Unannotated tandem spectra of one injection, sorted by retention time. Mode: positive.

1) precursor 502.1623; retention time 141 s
84.0766/53
102.0542/78
131.1146/50
140.0719/51
186.0894/59
196.1249/100
209.0830/50
235.9830/82
239.0864/53
251.1179/71
253.0242/47
261.1456/69
263.1670/63
283.1064/58
283.1456/76
285.1262/64
295.1223/95
297.0447/58
299.0869/47
302.0888/74
317.0829/76
322.1330/49
324.1592/58
331.2233/81
354.0907/56
369.1660/62
374.2444/55
397.9324/63
428.2343/54
439.1346/55
442.1266/90
447.9895/56
476.5071/82
499.2065/86
500.2285/60
502.1619/99

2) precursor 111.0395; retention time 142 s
96.0073/84
99.0136/100

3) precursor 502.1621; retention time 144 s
86.0975/65
98.1008/67
104.9484/62
116.0676/50
129.1033/60
173.1275/60
227.1292/47
239.0969/100
245.0780/51
249.1185/64
251.3008/43
252.1966/54
261.1554/49
268.1668/47
272.1138/61
276.9987/65
283.1543/100
285.1507/46
289.1797/52
300.1435/67
313.1202/42
319.0863/42
325.0836/55
327.0723/46
351.1381/47
360.1543/49
395.2248/48
417.2602/45
421.0779/42
457.0437/61
457.9494/89
471.1201/43
472.5537/63
493.3389/53
499.1988/45
502.1629/50

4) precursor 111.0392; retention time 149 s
87.0056/62
88.0229/100
99.0139/96

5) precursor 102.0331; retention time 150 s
79.0166/71
88.0247/85
97.0287/100

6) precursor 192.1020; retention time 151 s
124.0755/13
127.0762/48
133.0934/40
146.0974/34
168.0722/36
170.9607/42
189.0764/39
192.0990/100

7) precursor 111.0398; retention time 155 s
79.0166/99
82.0205/86
87.0056/59
90.0072/27
97.0281/100
99.0106/67
99.9784/36
111.0423/68

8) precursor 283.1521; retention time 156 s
98.9727/29
99.0412/24
104.9463/22
123.0788/24
155.1109/23
159.0026/26
177.0072/9
200.0674/29
206.1386/24
213.0862/28
224.1371/24
231.1646/26
239.0869/8
246.0437/25
246.2184/10
247.1301/13
247.2332/14
251.0803/25
252.0861/23
256.1392/5
265.1386/17
265.2514/21
266.1490/24
270.2511/8
281.0199/22
283.1494/100

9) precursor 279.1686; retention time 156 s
86.0938/43
86.1122/45
115.0794/39
120.0794/57
121.0603/34
122.0818/32
128.1452/9
162.0576/32
165.0780/27
165.1240/30
166.0885/100
177.1316/31
179.1002/18
189.0900/32
207.0787/27
207.1445/41
207.2590/11
227.0543/34
233.1395/24
239.0942/57
241.0829/36
242.1776/35
243.1613/37
249.2848/14
255.0364/21
255.0967/17
260.1797/24
260.7284/39
261.1844/32
279.1666/94

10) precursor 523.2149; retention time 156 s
88.0396/18
137.0627/14
170.0522/13
203.0421/15
220.0711/30
228.1220/14
238.0767/22
239.0863/14
239.1176/16
243.1151/23
253.1509/14
254.0849/15
260.1797/13
265.1381/21
266.1490/14
283.1602/60
293.1383/18
300.0574/13
307.1101/100
307.1429/16
308.1112/19
313.1062/16
317.0654/20
331.1187/16
346.1568/16
353.6983/20
357.6724/19
358.1651/20
413.1851/23
415.6740/14
444.1984/18
464.2330/15
465.2101/20
519.0049/16
520.3010/18
521.2763/13

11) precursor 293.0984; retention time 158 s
86.0606/20
113.0581/21
123.0391/21
125.0940/5
132.0702/26
133.0489/31
139.0504/24
141.0926/24
160.0614/100
165.0857/26
169.0799/28
182.0815/22
183.0996/25
193.0193/19
203.0902/22
206.9757/8
215.1195/24
217.1419/22
224.9861/17
229.1470/18
236.0992/23
246.2027/27
256.1678/14
257.1424/16
258.1922/33
269.0693/25
275.1951/20
277.1145/12
287.0673/17
293.1006/96

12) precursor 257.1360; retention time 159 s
97.0659/62
111.0808/100
112.9335/51
123.1207/43
133.1095/64
134.0883/52
141.0879/51
159.1077/55
163.1146/52
181.0877/57
183.1239/35
193.0884/55
205.1209/46
212.1326/14
220.1402/37
221.1117/47
234.9856/46
239.0961/65
239.1821/42
240.0315/43
241.1446/80
257.1392/32

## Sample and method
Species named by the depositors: Homo sapiens
Acquired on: maXis
Study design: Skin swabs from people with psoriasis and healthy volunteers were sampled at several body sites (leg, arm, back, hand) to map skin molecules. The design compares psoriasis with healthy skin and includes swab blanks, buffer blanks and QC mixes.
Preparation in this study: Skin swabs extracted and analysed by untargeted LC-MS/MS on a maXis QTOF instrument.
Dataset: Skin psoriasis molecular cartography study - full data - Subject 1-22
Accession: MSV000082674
